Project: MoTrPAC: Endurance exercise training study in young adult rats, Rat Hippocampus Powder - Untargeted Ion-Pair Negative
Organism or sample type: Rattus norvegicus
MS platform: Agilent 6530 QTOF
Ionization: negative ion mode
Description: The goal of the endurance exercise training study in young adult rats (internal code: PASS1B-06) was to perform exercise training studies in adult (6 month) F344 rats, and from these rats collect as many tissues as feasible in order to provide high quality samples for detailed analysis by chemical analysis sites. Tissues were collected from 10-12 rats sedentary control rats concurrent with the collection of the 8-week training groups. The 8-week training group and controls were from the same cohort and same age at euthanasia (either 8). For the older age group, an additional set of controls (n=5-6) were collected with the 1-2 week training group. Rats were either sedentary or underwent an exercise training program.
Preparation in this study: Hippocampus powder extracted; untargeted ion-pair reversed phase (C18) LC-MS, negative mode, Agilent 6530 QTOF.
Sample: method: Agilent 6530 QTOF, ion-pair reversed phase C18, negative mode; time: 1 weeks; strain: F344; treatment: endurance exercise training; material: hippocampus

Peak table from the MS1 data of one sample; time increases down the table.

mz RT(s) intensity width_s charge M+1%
675.032 809 2.2e3 41 - -
621.030 809 2.2e3 11 - -
659.034 809 2.2e3 21 - -
643.038 809 2.2e3 39 1 59
831.051 809 2.1e3 35 1 58
619.025 809 2.1e3 28 - -
871.051 809 1.9e3 30 - -
664.030 809 1.5e3 12 - -
935.053 809 1.4e3 7 - -
812.054 809 1.4e3 6 - -
575.026 809 1.4e3 8 - -
915.058 809 1.3e3 39 - -
826.047 809 1.3e3 11 - -
848.065 809 1.1e3 11 - -
729.043 810 2.9e3 44 - -
745.038 810 2.6e3 35 - -
661.034 810 2.2e3 46 - -
853.053 810 2.1e3 48 - -
875.051 810 1.9e3 37 - -
907.060 810 1.7e3 42 1 65
796.047 810 1.7e3 4 - -
591.034 810 1.5e3 8 - -
806.042 810 1.5e3 17 - -
923.064 810 1.4e3 27 - -
658.039 810 1.4e3 33 - -
567.019 810 1.2e3 25 - -
965.070 810 1.2e3 16 - -
850.048 810 1.2e3 10 - -
775.043 811 2.8e3 43 - -
719.029 811 2.8e3 13 1 55
813.040 811 2.7e3 6 1 69
739.045 811 2.5e3 32 - -
851.052 811 2.5e3 40 - -
803.052 811 2.4e3 27 - -
677.035 811 2.3e3 13 - -
721.041 811 2.2e3 22 - -
861.053 811 2.1e3 30 - -
667.031 811 2.1e3 16 1 61
877.059 811 2.0e3 13 - -
623.021 811 1.8e3 13 - -
607.034 811 1.6e3 16 - -
758.047 811 1.6e3 25 - -
917.045 811 1.3e3 10 - -
856.047 811 1.3e3 22 - -
947.060 811 1.3e3 22 - -
698.041 811 1.3e3 20 - -
545.017 811 1.1e3 16 - -
700.046 811 1.0e3 13 - -
709.035 812 2.8e3 50 - -
741.040 812 2.8e3 51 - -
761.046 812 2.7e3 28 - -
735.049 812 2.3e3 16 - -
685.028 812 2.2e3 31 - -
837.053 812 2.2e3 7 1 77
647.026 812 2.1e3 7 - -
671.032 812 2.1e3 19 - -
681.032 812 2.1e3 29 - -
112.986 812 1.8e3 33 - -
728.040 812 1.7e3 29 - -
859.061 812 1.6e3 11 - -
692.043 812 1.6e3 21 - -
666.040 812 1.6e3 23 - -
818.041 812 1.5e3 7 - -
906.066 812 1.1e3 10 - -
565.016 812 1.1e3 5 - -
701.032 813 2.8e3 44 - -
785.044 813 2.7e3 13 - -
819.054 813 2.6e3 25 1 56
807.047 813 2.5e3 36 - -
795.042 813 2.4e3 39 - -
809.045 813 2.4e3 54 - -
827.040 813 2.3e3 43 - -
703.040 813 2.1e3 57 - -
720.048 813 2.0e3 9 - -
327.196 813 2.0e3 20 - -
899.053 813 1.8e3 33 1 71
690.044 813 1.4e3 25 - -
931.066 813 1.3e3 21 - -
977.068 813 1.3e3 24 - -
933.069 813 1.3e3 22 - -
625.038 813 1.2e3 14 - -
579.026 813 1.2e3 13 - -
585.012 813 1.1e3 15 - -
474.982 813 1.1e3 11 - -
902.051 813 1.1e3 8 - -
161.914 813 1.0e3 7 - -
787.049 814 3.3e3 35 - -
841.041 814 2.9e3 18 - -
725.036 814 2.7e3 27 1 65
779.047 814 2.7e3 32 1 63
731.030 814 2.4e3 39 - -
799.049 814 2.3e3 45 - -
849.054 814 2.2e3 39 1 70
621.024 814 2.1e3 10 - -
708.038 814 2.1e3 30 - -
879.059 814 2.0e3 36 - -
722.039 814 1.8e3 8 - -
672.040 814 1.7e3 16 - -
609.028 814 1.6e3 11 - -
810.038 814 1.5e3 6 - -
674.046 814 1.3e3 4 - -
957.063 814 1.1e3 11 - -
967.071 814 1.0e3 12 - -
447.134 815 3.3e3 5 - -
753.038 815 2.7e3 22 1 61
811.048 815 2.6e3 39 - -
755.049 815 2.6e3 32 1 61
711.034 815 2.5e3 12 - -
587.014 815 2.2e3 19 - -
702.052 815 2.2e3 7 - -
696.039 815 1.7e3 8 - -
643.024 815 1.7e3 22 - -
903.064 815 1.7e3 14 - -
635.027 815 1.6e3 8 - -
897.060 815 1.6e3 9 - -
694.036 815 1.6e3 27 - -
921.066 815 1.5e3 23 - -
684.040 815 1.5e3 7 - -
605.008 815 1.4e3 17 - -
860.045 815 1.2e3 14 - -
864.060 815 1.2e3 17 - -
143.992 815 1.1e3 10 - -
747.038 816 3.1e3 27 - -
771.045 816 2.7e3 43 1 67
829.054 816 2.4e3 31 - -
783.050 816 2.4e3 42 - -
843.052 816 2.4e3 45 1 57
823.046 816 2.4e3 32 1 72
814.059 816 2.0e3 10 - -
883.057 816 2.0e3 31 - -
716.038 816 1.7e3 20 - -
895.062 816 1.7e3 16 - -
599.009 816 1.6e3 22 - -
767.046 817 3.1e3 34 - -
727.038 817 2.9e3 44 - -
759.042 817 2.6e3 51 - -
737.043 817 2.6e3 44 - -
817.050 817 2.5e3 44 - -
805.047 817 2.5e3 22 1 71
815.056 817 2.5e3 6 - -
833.046 817 2.2e3 39 1 74
839.052 817 2.2e3 28 1 73
867.059 817 2.0e3 27 - -
637.019 817 1.9e3 14 - -
881.062 817 1.7e3 12 - -
870.065 817 1.7e3 30 - -
710.042 817 1.6e3 5 - -
601.018 817 1.6e3 17 3 55
948.062 817 1.1e3 6 - -
445.199 818 3.3e3 7 - -
769.041 818 3.2e3 19 - -
733.036 818 2.9e3 51 - -
731.042 818 2.9e3 14 - -
793.044 818 2.4e3 50 - -
763.039 818 2.4e3 39 - -
847.047 818 2.0e3 7 - -
742.052 818 1.8e3 7 - -
591.021 818 1.7e3 18 - -
663.025 818 1.7e3 18 - -
736.042 818 1.6e3 20 - -
688.044 818 1.5e3 19 - -
583.017 818 1.2e3 8 - -
644.029 818 1.2e3 10 - -
892.059 818 1.1e3 6 - -
603.025 818 1.1e3 13 - -
826.785 819 3.8e3 55 - -
656.830 819 3.6e3 66 - -
665.028 819 2.4e3 9 - -
837.052 819 2.2e3 23 - -
826.056 819 1.9e3 14 - -
750.052 819 1.8e3 11 - -
774.046 819 1.8e3 24 - -
911.062 819 1.7e3 19 - -
822.055 819 1.7e3 41 - -
830.056 819 1.6e3 22 - -
724.047 819 1.6e3 17 - -
846.058 819 1.5e3 12 - -
615.027 819 1.5e3 17 - -
603.016 819 1.4e3 19 - -
607.022 819 1.4e3 24 - -
874.052 819 1.3e3 28 - -
589.029 819 1.2e3 10 - -
858.053 819 1.2e3 14 - -
119.036 819 1.0e3 8 - -
745.035 820 2.9e3 21 - -
777.045 820 2.9e3 28 - -
797.047 820 2.7e3 41 - -
359.184 820 2.5e3 5 - -
669.024 820 2.4e3 16 - -
689.029 820 2.3e3 19 - -
785.049 820 2.2e3 11 - -
885.061 820 2.1e3 27 - -
764.038 820 2.1e3 26 - -
869.059 820 2.1e3 38 - -
735.039 820 1.9e3 9 - -
800.050 820 1.8e3 24 - -
712.043 820 1.8e3 22 - -
722.049 820 1.7e3 12 - -
913.065 820 1.6e3 11 1 61
854.058 820 1.6e3 35 - -
655.020 820 1.6e3 18 - -
872.044 820 1.5e3 21 - -
908.079 820 1.3e3 6 - -
985.002 820 1.2e3 18 - -
430.292 820 1.1e3 7 - -
1081.717 821 3.9e3 40 - -
362.158 821 3.9e3 7 - -
277.181 821 3.7e3 9 - -
765.040 821 3.1e3 51 - -
841.053 821 2.1e3 33 - -
444.161 821 2.0e3 7 - -
827.049 821 1.9e3 20 1 76
889.054 821 1.8e3 26 - -
754.056 821 1.7e3 10 - -
832.054 821 1.7e3 24 - -
872.064 821 1.5e3 28 - -
734.042 821 1.5e3 15 - -
768.056 821 1.5e3 26 - -
738.049 821 1.4e3 23 - -
882.071 821 1.4e3 30 - -
888.070 821 1.3e3 14 - -
920.057 821 1.2e3 20 - -
708.094 821 1.0e3 14 - -
486.875 822 3.1e3 44 - -
789.045 822 2.7e3 45 1 64
823.054 822 2.7e3 23 - -
784.062 822 2.0e3 22 - -
639.021 822 2.0e3 20 - -
834.060 822 1.9e3 34 - -
653.031 822 1.9e3 14 - -
657.025 822 1.7e3 17 - -
806.055 822 1.7e3 7 - -
704.048 822 1.7e3 21 - -
758.045 822 1.7e3 24 - -
772.058 822 1.6e3 9 - -
844.064 822 1.6e3 19 - -
551.027 822 1.5e3 16 - -
674.054 822 1.2e3 7 - -
634.032 822 1.1e3 12 - -
928.055 822 1.0e3 7 - -
842.051 823 1.9e3 24 - -
750.042 823 1.7e3 16 - -
752.051 823 1.6e3 23 - -
716.045 823 1.6e3 15 - -
730.039 823 1.5e3 30 - -
850.053 823 1.5e3 9 - -
864.054 823 1.3e3 5 - -
880.066 823 1.3e3 30 - -
939.054 823 1.2e3 16 - -
897.042 823 1.2e3 11 - -
617.012 823 1.2e3 9 - -
938.058 823 1.1e3 7 - -
759.032 824 2.6e3 15 - -
689.041 824 2.0e3 8 - -
231.943 824 1.9e3 50 - -
677.022 824 1.8e3 5 - -
816.057 824 1.8e3 36 - -
889.069 824 1.6e3 14 - -
746.047 824 1.6e3 23 - -
595.024 824 1.5e3 24 - -
702.038 824 1.4e3 9 - -
714.036 824 1.2e3 20 - -
892.076 824 1.1e3 8 - -
757.525 825 3.2e3 6 1 62
777.036 825 2.5e3 16 - -
868.063 825 2.5e3 44 - -
821.046 825 2.5e3 16 - -
622.364 825 2.4e3 6 - -
995.656 825 2.4e3 4 - -
739.038 825 2.2e3 23 - -
796.495 825 1.9e3 7 - -
788.056 825 1.9e3 32 - -
873.062 825 1.9e3 11 - -
756.040 825 1.8e3 28 - -
794.054 825 1.8e3 31 - -
647.031 825 1.7e3 19 - -
649.014 825 1.6e3 5 - -
679.030 825 1.6e3 7 - -
621.007 825 1.4e3 6 - -
909.064 825 1.4e3 7 - -
625.016 825 1.3e3 13 - -
666.028 825 1.2e3 13 - -
896.058 825 1.1e3 31 - -
636.014 825 1.1e3 21 - -
932.054 825 1.1e3 8 - -
141.017 826 4.5e3 7 - -
729.025 826 2.2e3 15 - -
835.569 826 2.1e3 7 1 47
721.035 826 2.0e3 20 - -
786.052 826 1.9e3 45 - -
760.045 826 1.8e3 26 - -
810.048 826 1.8e3 12 - -
884.068 826 1.7e3 22 - -
748.049 826 1.7e3 22 - -
776.046 826 1.5e3 19 - -
832.591 826 1.5e3 5 - -
567.390 826 1.2e3 5 - -
925.648 826 1.1e3 4 - -
930.058 826 1.1e3 13 - -
838.542 827 4.0e3 9 1 70
751.030 827 2.7e3 15 - -
804.049 827 1.8e3 17 - -
782.480 827 1.7e3 7 1 70
860.067 827 1.7e3 17 - -
762.051 827 1.6e3 12 - -
859.058 827 1.6e3 5 - -
804.528 827 1.5e3 6 - -
852.056 827 1.5e3 30 - -
866.064 827 1.5e3 16 - -
526.345 827 1.5e3 5 - -
894.072 827 1.4e3 17 - -
898.068 827 1.4e3 33 - -
908.068 827 1.4e3 7 - -
850.072 827 1.4e3 10 - -
700.031 827 1.3e3 10 - -
712.410 827 1.2e3 5 - -
1043.060 827 1.1e3 10 - -
912.057 827 1.1e3 45 - -
761.030 828 2.4e3 13 - -
735.032 828 2.1e3 16 - -
681.023 828 2.0e3 7 - -
882.060 828 1.2e3 14 - -
237.117 829 4.0e3 4 - -
723.027 829 2.2e3 18 - -
711.028 829 2.1e3 6 1 68
836.051 829 1.6e3 35 - -
912.071 829 1.4e3 6 - -
918.057 829 1.4e3 9 - -
670.034 829 1.4e3 8 - -
896.073 829 1.3e3 23 - -
828.053 829 1.3e3 17 - -
906.065 829 1.1e3 14 - -
627.014 829 1.1e3 11 - -
779.039 830 1.9e3 11 - -
808.053 830 1.7e3 35 - -
710.036 830 1.7e3 15 - -
806.047 830 1.7e3 15 - -
820.053 830 1.5e3 6 - -
878.075 830 1.4e3 10 - -
846.050 830 1.4e3 17 - -
740.038 830 1.3e3 8 - -
676.023 830 1.2e3 10 - -
692.033 830 1.0e3 8 - -
749.039 831 2.1e3 14 - -
737.028 831 1.7e3 15 - -
802.061 831 1.7e3 21 - -
637.013 831 1.6e3 8 - -
693.035 831 1.5e3 9 - -
667.029 831 1.2e3 6 - -
617.020 831 1.1e3 12 - -
115.921 831 1.1e3 6 - -
496.306 832 2.1e3 8 - -
770.056 832 1.8e3 35 - -
798.050 832 1.5e3 42 - -
818.059 832 1.5e3 38 - -
876.054 832 1.4e3 17 - -
857.040 832 1.3e3 6 - -
748.042 832 1.3e3 6 - -
661.018 832 1.2e3 7 - -
842.060 832 1.2e3 13 - -
734.050 832 1.1e3 10 - -
551.327 832 1.1e3 6 - -
792.046 833 1.9e3 33 - -
824.060 833 1.8e3 11 - -
1123.002 833 1.7e3 20 - -
649.023 833 1.5e3 12 - -
719.076 833 1.4e3 7 - -
722.036 833 1.3e3 12 - -
858.059 833 1.3e3 14 - -
910.065 833 1.2e3 15 - -
845.060 833 1.1e3 5 - -
1013.050 833 1.1e3 4 - -
969.061 833 1.1e3 10 - -
367.212 834 5.1e3 5 - -
996.740 834 3.7e3 54 - -
401.898 834 3.1e3 43 - -
1038.021 834 2.1e3 43 - -
886.076 834 1.8e3 11 - -
720.033 834 1.7e3 12 - -
800.054 834 1.7e3 15 - -
474.223 834 1.6e3 15 - -
795.029 834 1.5e3 13 - -
847.060 834 1.4e3 12 - -
426.260 834 1.3e3 7 - -
685.006 834 1.3e3 8 - -
782.057 834 1.3e3 7 - -
904.082 834 1.2e3 7 - -
407.271 834 1.1e3 9 - -
894.053 834 1.0e3 7 - -
911.762 835 3.7e3 56 - -
953.044 835 2.4e3 64 1 39
727.028 835 1.8e3 15 - -
744.049 835 1.6e3 16 - -
717.023 835 1.6e3 11 - -
797.050 835 1.5e3 8 - -
884.055 835 1.4e3 8 - -
551.029 835 1.3e3 12 - -
100.933 835 1.1e3 25 - -
688.042 835 1.0e3 8 - -
1166.693 836 3.2e3 15 - -
